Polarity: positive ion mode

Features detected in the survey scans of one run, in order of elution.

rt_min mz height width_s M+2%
2.57 156.972 6.1e0 4 -
2.57 116.071 4.1e0 3 -
2.59 159.970 1.3e1 5 -
2.59 180.083 3.0e0 4 -
2.60 236.944 7.1e0 3 -
2.60 140.971 4.1e0 6 -
2.61 102.015 6.5e0 5 -
2.61 111.988 6.1e0 4 -
2.62 117.937 7.1e0 3 -
2.62 102.092 4.0e0 4 -
2.63 114.974 1.5e1 4 -
2.65 371.016 1.9e1 3 -
2.67 182.982 7.1e0 4 -
2.68 158.006 1.4e1 7 -
2.69 186.960 2.5e1 12 -
2.69 111.018 1.2e1 7 -
2.69 112.021 6.0e0 7 -
2.70 422.176 9.1e0 4 -
2.71 202.115 2.0e1 3 -
2.71 297.085 5.1e0 5 -
2.71 120.079 5.5e0 2 -
2.73 304.184 6.1e0 5 -
2.73 149.024 5.1e0 6 -
2.74 102.093 5.1e0 4 -
2.75 139.996 3.0e0 5 -
2.76 141.962 3.6e1 23 -
2.77 145.936 1.3e1 5 -
2.77 110.022 7.8e0 5 -
2.77 199.986 3.0e0 4 -
2.78 404.156 2.3e1 6 -
2.78 159.030 2.1e1 3 -
2.78 114.972 1.1e1 6 -
2.78 112.965 8.1e0 7 -
2.79 242.161 7.1e0 5 -
2.79 120.083 5.1e0 6 -
2.81 111.020 1.5e1 6 -
2.84 128.955 3.6e1 7 -
2.85 259.046 3.5e1 4 -
2.86 131.971 4.1e0 2 -
2.86 139.056 2.0e0 4 -
2.87 156.967 8.1e0 4 -
2.87 117.939 7.8e0 3 -
2.87 307.080 3.0e0 3 -
2.88 151.948 4.1e0 4 -
2.89 114.971 7.1e0 3 -
2.89 344.184 6.1e0 5 -
2.89 213.165 5.1e0 7 -
2.90 158.010 1.0e1 4 -
2.90 111.970 5.1e0 5 -
2.92 182.969 6.1e0 5 -
2.93 335.119 1.4e1 3 -
2.94 135.105 1.7e1 4 -
2.94 116.076 4.1e0 5 -
2.95 112.022 9.1e0 4 -
2.95 389.239 7.1e0 2 -
2.95 169.985 6.1e0 4 -
2.96 158.006 1.6e1 7 -
2.97 229.158 1.2e1 7 -
2.98 111.023 2.2e1 14 -
2.98 149.023 4.1e0 6 -
2.99 145.929 1.0e1 4 -
2.99 116.971 5.1e0 4 -
3.00 117.927 5.1e0 4 -
3.01 111.982 8.1e0 4 -
3.01 147.060 3.0e0 5 -
3.01 112.517 2.0e0 4 -
3.02 758.200 6.1e0 6 -
3.03 112.018 7.1e0 5 -
3.05 102.011 7.1e0 9 -
3.09 186.962 2.8e1 15 -
3.09 110.018 1.0e1 18 -
3.09 231.178 2.8e1 3 -
3.09 126.969 5.1e0 3 -
3.09 156.969 5.1e0 5 -
3.10 116.072 5.3e0 6 -
3.11 145.933 1.3e1 4 -
3.11 157.094 7.7e0 3 -
3.13 229.163 3.4e1 4 -
3.14 100.014 3.0e0 4 -
3.15 159.973 1.2e1 3 -
3.15 169.984 9.8e0 4 -
3.16 128.958 2.9e1 6 -
3.17 155.001 9.3e0 3 -
3.18 623.210 8.1e0 3 -
3.18 149.956 4.1e0 3 -
3.19 117.959 4.1e0 5 -
3.19 101.972 2.0e0 8 -
3.20 193.066 5.1e0 3 -
3.20 144.080 3.0e0 4 -
3.20 146.064 2.4e1 5 -
3.20 128.952 2.2e1 5 -
3.20 130.007 5.1e0 5 -
3.21 117.939 5.1e0 4 -
3.22 442.032 1.0e1 3 -
3.22 154.989 9.1e0 7 -
3.22 182.960 6.1e0 4 -
3.22 112.958 5.1e0 4 -
3.22 171.154 4.1e0 4 -
3.23 143.957 9.1e0 7 -
3.23 158.081 5.1e0 4 -
3.23 165.998 3.0e0 4 -
3.24 166.089 4.1e0 6 -
3.25 115.077 9.1e0 4 -
3.26 114.977 9.1e0 5 -
3.26 140.994 4.1e0 7 -
3.26 102.091 3.0e0 4 -
3.27 138.977 3.4e0 4 -
3.28 115.966 7.9e0 8 -
3.29 117.936 7.1e0 3 -
3.31 111.021 2.0e1 16 -
3.32 112.019 9.1e0 7 -
3.32 100.512 8.0e0 8 -
3.33 102.012 6.7e0 3 -
3.33 328.234 4.1e0 3 -
3.33 241.896 3.0e0 4 -
3.34 236.936 6.1e0 3 -
3.35 145.941 1.3e1 5 -
3.35 769.178 7.1e0 6 -
3.36 186.957 2.2e1 4 -
3.36 149.037 4.1e0 8 -
3.37 114.095 8.1e0 3 -
3.37 117.941 7.1e0 3 -
3.38 141.963 3.4e1 5 -
3.38 169.983 8.1e0 8 -
3.40 128.957 3.8e1 10 -
3.41 112.954 8.0e0 5 -
3.42 177.064 3.0e0 7 -
3.42 115.965 1.0e1 5 -
3.43 114.971 8.3e0 4 -
3.43 131.977 4.1e0 5 -
3.44 147.049 1.4e1 4 -
3.45 112.018 1.1e1 4 -
3.45 117.966 8.1e0 4 -
3.46 111.985 1.1e1 9 -
3.47 129.039 3.0e0 5 -
3.48 116.075 3.0e0 5 -
3.48 323.121 2.0e0 5 -
3.49 195.921 4.1e0 3 -
3.49 130.164 4.1e0 6 -
3.50 111.022 2.4e1 10 -
3.52 259.116 7.1e0 3 -
3.52 176.989 3.0e0 5 -
3.53 158.005 1.4e1 5 -
3.53 130.159 5.1e0 4 -
3.54 457.102 1.4e1 3 -
3.54 115.969 8.8e0 7 -
3.54 130.009 6.1e0 5 -
3.55 163.098 1.4e1 3 -
3.55 169.974 6.1e0 3 -
3.55 497.039 5.1e0 2 -
3.56 349.103 8.1e0 2 -
3.56 263.145 7.1e0 7 -
3.57 113.965 3.5e1 6 -
3.58 112.019 7.1e0 3 -
3.58 102.033 4.1e0 3 -
3.59 598.164 6.1e0 4 -
3.59 564.150 2.0e1 3 -
3.59 924.659 1.5e1 2 -
3.59 111.520 4.1e0 4 -
3.60 603.139 3.0e1 4 -
3.60 327.207 1.7e1 3 -
3.60 683.063 1.2e1 4 -
3.61 614.133 1.8e1 4 -
3.61 629.144 1.1e1 3 -
3.62 318.538 4.1e0 3 -
3.62 502.164 3.0e0 3 -
3.62 129.040 3.0e0 7 -
3.63 102.096 5.1e0 4 -
3.63 100.012 3.0e0 5 -
3.64 186.962 2.9e1 10 -
3.65 115.965 1.1e1 5 -
3.65 159.971 8.6e0 4 -
3.65 156.965 8.1e0 12 -
3.66 141.966 2.8e1 6 -
3.66 449.112 2.5e1 3 -
3.66 114.971 1.2e1 5 -
3.67 154.987 7.1e0 4 -
3.68 128.956 3.4e1 16 -
3.68 111.021 2.8e1 16 -
3.68 111.981 9.9e0 6 -
3.68 172.001 9.1e0 6 -
3.69 442.127 4.1e0 4 -
3.69 212.166 3.0e0 4 -
3.70 141.960 3.2e1 4 -
3.70 436.164 9.8e0 3 -
3.70 117.938 7.9e0 5 -
3.70 187.966 4.1e0 3 -
3.74 111.987 1.7e1 4 -
3.74 111.520 3.0e0 4 -
3.75 112.018 1.2e1 8 -
3.76 128.955 3.4e1 20 -
3.77 186.959 2.6e1 12 -
3.78 182.972 7.1e0 3 -
3.79 112.021 1.0e1 6 -
3.80 635.062 1.4e1 5 -
3.80 114.976 9.6e0 7 -
3.80 207.072 8.1e0 4 -
3.81 318.209 1.4e1 3 -
3.81 318.048 1.3e1 4 -
3.81 100.512 7.8e0 5 -
